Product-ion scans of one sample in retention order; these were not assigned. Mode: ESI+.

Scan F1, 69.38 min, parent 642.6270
624.6606  100
572.7598  40
235.1039  39
638.3278  35
342.3009  34
440.2385  34
625.7269  30
185.2234  26
205.1825  26
598.6954  22
479.3496  17
547.3840  11
374.2001  10
390.3875  8

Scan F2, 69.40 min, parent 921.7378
577.5642  100
905.8092  87
576.5234  72
904.8523  36
575.5519  32
651.6557  22
649.6243  20
480.4605  16
650.9624  15
907.0033  15
834.7153  14
622.6495  14
648.7221  13
623.5452  12
639.5090  12
452.5487  11
865.9346  10
877.7914  9
782.9722  9
652.4016  9
624.4908  9
487.5318  8
777.6437  8
551.8220  8
451.5147  8
553.3806  7
642.1786  7
449.4463  7

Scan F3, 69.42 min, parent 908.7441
891.4122  100
890.7780  66
851.7518  40
656.1114  38
655.3071  33
820.7880  30
848.7142  27
863.7782  22
532.5482  22
824.9274  19
876.8584  17
640.7506  15
432.4754  11
652.5948  11
790.6735  6
260.9367  6

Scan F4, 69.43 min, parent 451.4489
397.3539  100
377.3549  16
379.4341  6
359.3801  5
361.3711  4
397.9683  3

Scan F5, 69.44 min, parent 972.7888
955.8157  100
626.5408  88
627.6130  84
651.5558  43
625.6372  37
650.6248  35
339.2789  17
954.8087  15
340.2401  14
649.5746  14
939.5887  12
673.5622  12

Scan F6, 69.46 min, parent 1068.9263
1050.9669  100
1012.6406  89
1007.3146  42
1033.0798  34
1051.9843  31
1009.7545  31
1036.7095  25
1023.2301  23
1033.9543  17
504.6039  17
886.6057  16
1034.7166  15
546.6029  14
1027.0023  14
1011.0854  13
938.8928  13
1053.6194  13
900.3256  12
1057.8728  12
785.0543  12
934.9473  10
573.6261  10
668.8673  10
1015.8195  9
589.7476  9
880.7094  9
980.9913  8
981.6304  7

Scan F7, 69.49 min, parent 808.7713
184.0729  100
264.2681  15
185.0765  6
197.0802  5
124.9996  4
146.9812  3
252.2690  2

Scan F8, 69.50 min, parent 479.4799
425.4297  100
405.4153  16
426.3996  10
407.3650  6

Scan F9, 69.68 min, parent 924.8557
621.5164  100
669.5224  87
597.5236  70
645.5291  64
351.2448  7
599.6194  5
647.5773  5
575.6869  5
907.0262  3
623.3794  3
643.6124  3
313.3134  3
670.1869  3
908.1180  3
327.2900  2
905.9766  2
671.5909  2

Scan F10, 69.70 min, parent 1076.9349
632.6504  100
630.6302  72
631.6989  69
1059.0055  58
649.7123  33
650.6437  30
648.6815  28
896.9303  14
1016.9464  13
914.9391  13
457.4365  11
634.8236  11
820.7277  11
602.6158  10
633.6545  10
1017.8955  10
411.4190  8
819.6393  7
989.1271  6
618.6417  5
620.5502  5
429.3975  5
619.6785  5
897.6077  4
1067.8143  4
605.9066  4
818.7593  4
709.8330  4

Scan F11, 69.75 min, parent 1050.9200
870.9332  100
1032.8597  87
888.8420  39
264.2946  33
622.6501  31
631.5981  23
991.8068  21
604.5479  14
265.2010  13
888.0118  13
797.2540  12
400.2732  11
765.6808  11
266.3197  11
632.6345  10
651.7226  10
988.0575  10
1009.0942  9
651.0814  9
872.6295  9
267.1046  9
886.9543  8
633.8053  8
823.1392  7
1033.5498  7
666.3766  7
869.8795  7
991.1344  7

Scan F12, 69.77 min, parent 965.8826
965.8760  100
937.0170  26
947.1183  10
852.9655  5
937.9801  5
930.2240  4
656.5818  4
907.8662  4
657.6478  4
878.1816  4
882.1841  3
834.1235  3
948.0361  3
949.4299  3
457.4802  3
935.5421  3
486.3784  2
919.5769  2
602.6213  2
636.6083  2
876.9799  2
474.4439  2
904.2363  2
615.6927  2
255.2054  1
493.7003  1
521.0745  1
501.3741  1

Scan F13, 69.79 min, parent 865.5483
491.5381  100
473.5097  55
340.0906  14
847.9108  5
848.6643  4
403.4911  4
319.3946  3
291.3044  2

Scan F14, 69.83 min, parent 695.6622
677.7378  100
678.6520  95
597.5901  64
639.5720  38
311.2888  34
679.4622  34
650.6993  33
647.4088  29
598.5699  27
652.1422  21
608.7380  18
556.5088  15
580.7867  15
571.7206  12
383.4309  11
653.7608  11
636.8693  11
439.3895  10
661.1451  10
355.1080  10
530.6156  10
312.2109  9
621.5623  9
241.2307  8
411.4994  8
464.3738  8
462.1394  8
581.5869  8

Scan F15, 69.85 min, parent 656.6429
453.4940  100
452.4609  69
242.1520  60
241.1803  53
639.6084  52
638.7307  40
424.4435  36
439.5244  35
425.3987  29
270.1866  29
255.1304  24
243.2036  20
269.2463  18
256.1008  16
451.5096  14
271.3346  13
640.6349  13
438.7144  12
437.8013  12
383.3037  10
411.4000  10
371.2325  10
372.3529  9
341.3447  8
285.3482  8
466.5112  7
327.3344  7
620.5582  7

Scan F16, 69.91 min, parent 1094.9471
1077.1000  100
1059.3845  19
1032.0708  15
1007.2128  14
961.7628  13
1078.3367  13
668.7570  13
1075.9309  11
284.3064  10
546.1081  10
723.7466  9
438.8399  9
1011.8105  8
1037.5559  8
1033.1918  8
831.0186  7
880.8098  7
1035.5555  7
905.7812  7
650.7399  7
659.6863  7
1049.2463  7
587.5402  7
908.9387  7
549.6094  6
835.8406  6
397.7625  6
492.4411  6

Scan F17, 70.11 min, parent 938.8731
631.6252  100
920.0669  82
610.5468  79
773.4927  63
635.3820  62
630.5392  60
921.1394  59
910.1731  53
879.5375  53
536.9613  47
782.7048  45
846.8817  44
892.8459  40
811.8035  39
885.7201  39
823.6788  38
657.4965  38
567.3074  36
611.6052  35
193.1003  34
855.0127  32
655.4841  32
810.1470  30
908.2418  30
866.7499  29
500.5474  26
905.0975  24
672.9789  24

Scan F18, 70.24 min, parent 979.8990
650.5592  100
694.4951  78
649.5370  48
651.5944  48
674.6299  41
693.5157  30
695.4905  29
673.5967  21
675.5624  20
652.5508  13
696.5480  9
676.5787  6
962.8723  5
697.5728  4
962.0016  4
628.5905  3

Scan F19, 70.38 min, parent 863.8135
845.7988  100
553.3756  96
525.5980  70
641.8810  57
722.1876  44
723.6692  42
551.5736  41
550.5637  39
275.3461  31
501.5167  31
546.8390  30
543.4702  28
607.6782  25
847.9753  25
337.3331  25
807.8356  24
709.0449  24
681.5801  23
639.4135  23
643.7705  22
464.8327  21
193.1628  21
781.1099  21
609.4125  21
591.5413  20
569.3647  20
781.8193  20
375.4339  19

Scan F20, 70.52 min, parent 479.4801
425.4521  100
405.4510  17
426.4617  12
407.4781  5
461.4082  4
387.4622  3
307.3264  2
406.4876  2
139.1573  2

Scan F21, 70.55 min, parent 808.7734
628.6356  100
646.7514  49
630.7537  11
795.4537  5
682.6035  4
790.8154  4
616.7361  4
625.5342  3
382.4279  3
551.5560  3
644.7912  2

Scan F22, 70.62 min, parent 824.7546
551.5405  100
550.5181  80
553.5627  50
552.5554  49
525.5214  48
524.4952  43
579.5613  34
807.7805  27
578.5543  26
549.5161  21
523.5673  18
806.9425  9
577.6454  7
644.7060  4

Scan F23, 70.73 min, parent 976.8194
959.9438  100
630.7110  53
631.6926  35
958.8273  25
629.6420  25
651.5089  21
627.5989  20
653.7087  20
677.4702  18
654.6367  14
940.7977  9
679.6342  7
675.5928  7
341.2662  6
841.8628  6
807.6951  6
674.7458  5
673.7206  5
628.5710  4
686.5311  4
295.3141  4
633.8103  4
632.6500  3
961.0358  3
649.6975  3
656.4565  3
652.6024  3
466.4371  3

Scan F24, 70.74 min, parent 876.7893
859.7999  100
577.5850  73
603.5544  66
579.5725  58
576.6315  58
578.5876  57
602.5888  56
575.7029  18
601.6071  14
841.8002  14
858.9847  12
605.5614  8
604.5589  6
552.6124  3
860.6339  3
553.5982  3
876.7805  2

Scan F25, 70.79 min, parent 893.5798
876.0544  100
565.4984  100
637.5168  30
655.6774  29
835.9017  28
785.8751  22
872.6256  19
563.6886  18
781.6478  18
874.5999  16
367.1543  16
500.3386  14
760.0579  12
843.6920  11
636.7141  11
546.3639  11
529.5931  11
573.6183  10
213.2239  10
231.0947  10
865.1279  9
648.5618  9
313.3640  9
753.7284  9
821.8798  9
623.6332  9
449.5262  9
847.8822  8

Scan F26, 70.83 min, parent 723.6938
625.5730  100
706.6244  90
705.6699  64
364.3406  40
626.4456  37
681.4921  34
599.6748  31
603.5867  18
663.5083  18
707.6183  17
635.5365  16
666.5232  16
688.6150  15
689.5054  13
600.6151  11
467.4112  10
551.5765  10
647.5688  10
678.8759  9
579.5140  8
607.3282  8
679.6628  8
539.2318  7
627.1307  7
691.5032  7
664.5378  7
371.1761  7
313.3441  7

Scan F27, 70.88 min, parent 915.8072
897.7327  100
896.9353  45
724.0443  21
854.9451  20
856.1161  19
861.9824  19
873.5862  17
622.6647  17
590.9349  16
857.8949  16
261.1186  15
573.7807  14
880.2186  14
491.5099  13
353.3276  13
883.9623  13
609.5977  12
621.6810  12
675.3798  11
267.2692  11
390.3517  10
598.4614  9
473.6546  9
877.6276  8
355.1700  8
419.6516  8
588.5973  7
603.5453  7

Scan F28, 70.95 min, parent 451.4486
397.3997  100
377.3787  21
379.3170  16
361.3789  4
359.3478  4
433.4984  4
434.5332  3
181.2109  3
398.4373  3
149.1203  2

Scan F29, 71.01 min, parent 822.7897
549.4832  100
551.5049  59
687.6334  43
184.0733  42
763.6026  39
309.1658  35
357.1778  33
577.5211  31
109.1021  31
511.9767  30
101.1159  29
435.0138  29
365.8930  29
93.9110  28
292.1568  28
744.0552  27
562.3527  27
132.0237  22

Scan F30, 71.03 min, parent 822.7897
549.6129  100
642.7573  72
805.7573  63
804.8206  57
579.6923  43
451.4503  41
645.8165  27
577.8247  26
644.7083  25
396.4683  22
423.4430  22
796.4771  22
551.6914  20
660.7996  18
519.5597  15
381.3007  15
367.2185  14
536.5822  14
710.5402  14
820.3926  14
667.4507  13
538.3909  13
687.8387  13
638.3751  12
422.2557  12
535.4537  11
569.2076  11
641.9775  10

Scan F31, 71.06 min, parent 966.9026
949.0818  100
950.0374  91
896.6079  41
909.9065  28
710.3380  26
939.9355  23
552.4786  19
709.3267  19
879.4476  18
865.6051  18
907.9044  17
629.5610  17
938.0173  16
842.4921  16
869.7288  16
910.8597  15
453.3797  14
671.6763  14
948.0813  14
714.2383  14
908.9434  13
664.9346  13
363.0840  13
693.6240  12
367.4147  12
924.0583  12
721.7455  11
615.6422  11

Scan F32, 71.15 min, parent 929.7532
929.7444  100
645.5088  33
601.5731  25
673.5522  14
911.8871  9
912.8436  8
351.2177  7
646.4839  6
579.5853  5
602.5690  4
674.5721  3
580.6138  2
655.6549  2
623.5594  2
629.7008  1
582.6827  1
578.5930  1
581.6232  1
583.5894  1
911.2173  1
627.5728  1
628.6051  1
654.5905  1
651.5796  1
630.6198  1

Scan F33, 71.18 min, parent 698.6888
424.4052  100
425.3896  98
312.2490  76
453.4412  68
452.4796  59
311.2682  43
423.5035  39
680.8573  38
681.6564  36
283.1892  34
397.4652  34
313.2484  33
396.3993  32
284.2313  31
438.4525  30
439.5258  28
340.3867  28
368.3340  26
600.6231  22
298.2474  21
369.3204  18
411.4694  17
409.4295  16
297.3241  15
341.2988  15
383.4433  14
326.3257  14
354.3692  13

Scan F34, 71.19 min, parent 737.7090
184.0729  100
185.0764  41
186.0775  26
187.0795  6
388.3296  4
314.2033  3
331.9573  3
520.4530  3

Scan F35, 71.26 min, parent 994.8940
553.5121  100
977.0715  98
976.2028  83
479.5358  42
507.6924  38
847.9087  35
451.4592  33
581.5187  32
539.4550  31
912.8857  28
978.0287  28
777.7605  27
721.7500  26
423.4745  25
735.6530  24
791.9258  24
609.6577  20
693.6592  20
978.8932  18
493.4732  18
805.7144  18
525.3512  16
808.8623  15
875.9474  15
833.9493  15
679.7066  15
353.3077  14
936.2822  14

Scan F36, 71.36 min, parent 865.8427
865.8534  100
525.4260  15
847.9376  10
563.6429  10
535.5483  8
553.3661  7
287.1328  7
341.3560  7
571.4379  7
808.0129  7
507.4795  7
536.4705  5
625.5339  5
810.9375  4
786.6956  4
589.7021  4
849.2073  4
767.7126  4
847.3246  4
582.6919  4
481.2298  3
829.5227  3
543.6074  3
542.3567  3
611.5760  3
214.0614  3
323.3326  3
384.2886  3

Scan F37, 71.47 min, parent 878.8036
579.5267  100
578.5479  91
605.5401  48
604.5372  37
577.5484  35
861.7805  31
603.5220  10
580.5564  9
581.5459  8
576.5065  7
552.4934  6
553.5443  5
860.9482  3
606.5852  3
607.6819  2
551.5437  2
575.6100  2

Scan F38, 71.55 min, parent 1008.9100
479.4229  100
567.4609  68
507.5802  63
451.4445  58
991.0157  47
595.4839  45
833.7545  40
749.7858  35
493.4484  32
735.6500  32
926.7855  31
992.1619  31
423.3762  27
875.8938  27
623.5371  27
805.7491  27
777.7732  26
791.7791  25
847.7848  24
539.4668  23
990.2117  23
992.9022  22
763.6531  22
707.7388  20
553.3447  19
861.8586  18
819.8184  18
693.6647  18

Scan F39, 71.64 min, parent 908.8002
908.7963  100
625.6396  21
623.5829  20
624.5059  17
626.5559  16
627.5665  11
628.5521  7
651.6508  7
601.5645  6
652.6494  5
602.5818  3
599.5784  3
629.5831  3
597.5883  2
603.6514  2
604.6274  2
600.5521  2
891.9054  1
890.3621  1
598.5588  1
605.5993  1
573.5887  1
653.5886  1

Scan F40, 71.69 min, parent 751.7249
392.3394  100
364.2313  71
734.6046  47
389.2983  23
361.3500  22
709.5348  14
611.5975  8
385.2766  6
735.4384  6
692.1837  6
390.1660  5
628.5322  4
163.9189  4
716.7325  3
480.5334  3
568.5409  3
347.1508  3
562.4626  3
513.4602  3
715.2363  3
592.6472  3
615.5820  3
362.2188  3
414.0259  3
579.7053  3
736.6962  2
674.5129  2
266.1741  2

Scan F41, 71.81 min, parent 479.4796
425.4060  100
479.4752  25
405.4111  19
426.4702  6
389.4016  5
407.3703  5
387.4685  5

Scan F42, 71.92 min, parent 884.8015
884.8086  100
853.7697  13
95.0853  11
406.3438  7
109.1015  7
212.1381  6
806.0054  6
559.4617  6
770.1021  6
162.9624  6
743.4288  5
844.6078  5
467.7810  5
706.5332  5
690.7706  5
351.3721  5
126.1051  5
562.9758  5
278.0484  5
109.0369  5
201.2127  5
107.0862  5
270.0216  5
229.9698  4

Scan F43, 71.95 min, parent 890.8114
890.8069  100
585.5601  2
608.4768  2
586.6361  2
607.6266  1
634.7616  1
831.2407  1
549.5378  1
633.5962  1
539.3685  1
564.6014  1
611.6932  1
603.8248  1
803.6707  1
282.1755  1
873.6022  1
427.3933  1
872.8868  1

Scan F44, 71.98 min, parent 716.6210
452.4809  100
282.2784  47
265.2518  13
247.2411  10
451.5037  4
284.2938  3
109.1010  3
111.1166  3
149.1317  3
95.0853  3
97.1010  3
128.1065  2
135.1163  2

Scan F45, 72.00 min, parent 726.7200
452.4653  100
453.4479  90
424.4441  79
340.3071  76
312.2847  69
425.4236  64
311.2625  44
339.3374  43
451.4670  38
341.3124  34
396.4040  33
423.4491  33
313.2895  30
481.4892  29
368.3670  28
480.4930  26
438.4909  24
397.3814  23
439.4558  22
354.3334  22
708.8303  21
410.4092  20
709.7194  19
467.4779  19
369.3513  18
466.4852  17
382.4169  16
326.3262  16

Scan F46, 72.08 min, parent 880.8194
579.5766  100
581.5630  85
578.6023  80
580.5632  80
607.5713  72
606.6174  59
863.8356  27
577.5731  24
605.5801  17
553.5295  13
552.5376  11
608.1855  5
551.5566  4
862.6742  3

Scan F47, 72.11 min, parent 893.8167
877.8079  100
878.7769  96
877.0780  75
769.6190  68
836.8824  66
520.4686  65
740.6709  53
810.5557  50
553.5686  48
823.8649  44
373.2394  40
599.8043  40
512.6842  36
555.4391  34
835.8079  31
854.7399  31
639.7332  25
625.6341  24
654.8997  23
615.6595  23
800.0446  23
499.4731  22
349.2272  22
596.6277  22
611.7977  20
674.9142  19
616.7888  16
338.1828  16

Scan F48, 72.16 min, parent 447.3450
289.1560  100
141.0841  44
307.2287  17
429.4527  13
149.1019  4
153.1111  4
430.8669  4
274.1804  4
255.1853  3
321.3518  3
401.2354  2
305.3236  2

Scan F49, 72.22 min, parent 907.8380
606.5514  100
607.5886  70
605.5803  67
608.5645  65
890.8506  47
604.6235  38
581.6164  23
579.6769  23
634.5707  22
580.5842  20
633.7135  19
578.6412  16
582.6089  15
609.6158  12
610.6340  11
890.0044  10
632.5833  10
603.7356  9
577.6263  8
872.9303  5
493.4961  4
480.5622  3
550.6404  3
354.8716  3
635.6052  2
521.6669  2
800.0237  2
553.5414  2

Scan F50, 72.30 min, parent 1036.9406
1019.0380  100
479.5297  92
595.5814  84
567.5281  70
623.6628  58
777.6885  56
651.6448  52
535.6389  52
451.4005  48
1020.9336  46
423.4724  45
1018.0168  44
1020.0427  42
791.6869  42
707.6785  40
763.7164  39
735.6503  37
954.9108  37
665.7021  37
721.7216  35
679.5628  34
693.5805  33
339.2407  31
833.8402  29
749.7822  29
805.7446  28
521.6636  28
297.2492  26

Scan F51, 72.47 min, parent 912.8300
912.8401  100
411.1476  4
109.1003  2
95.0854  2
422.2178  2
443.3083  2
248.8998  2
793.6887  1
347.8458  1
272.8811  1
129.0695  1
95.9670  1
270.3045  1

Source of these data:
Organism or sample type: Mus musculus
Mass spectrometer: LTQ Orbitrap Velos
Preparation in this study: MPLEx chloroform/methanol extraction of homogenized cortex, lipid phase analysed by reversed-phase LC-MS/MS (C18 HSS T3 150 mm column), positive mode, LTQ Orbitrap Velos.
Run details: extract: MPLEx chloroform/methanol, lipid phase; time: 6 days; method: LC-MS/MS lipidomics, positive mode, C18 150 mm; treatment: wild-type West Nile virus; material: brain cortex; strain: C57BL/6J
Dataset: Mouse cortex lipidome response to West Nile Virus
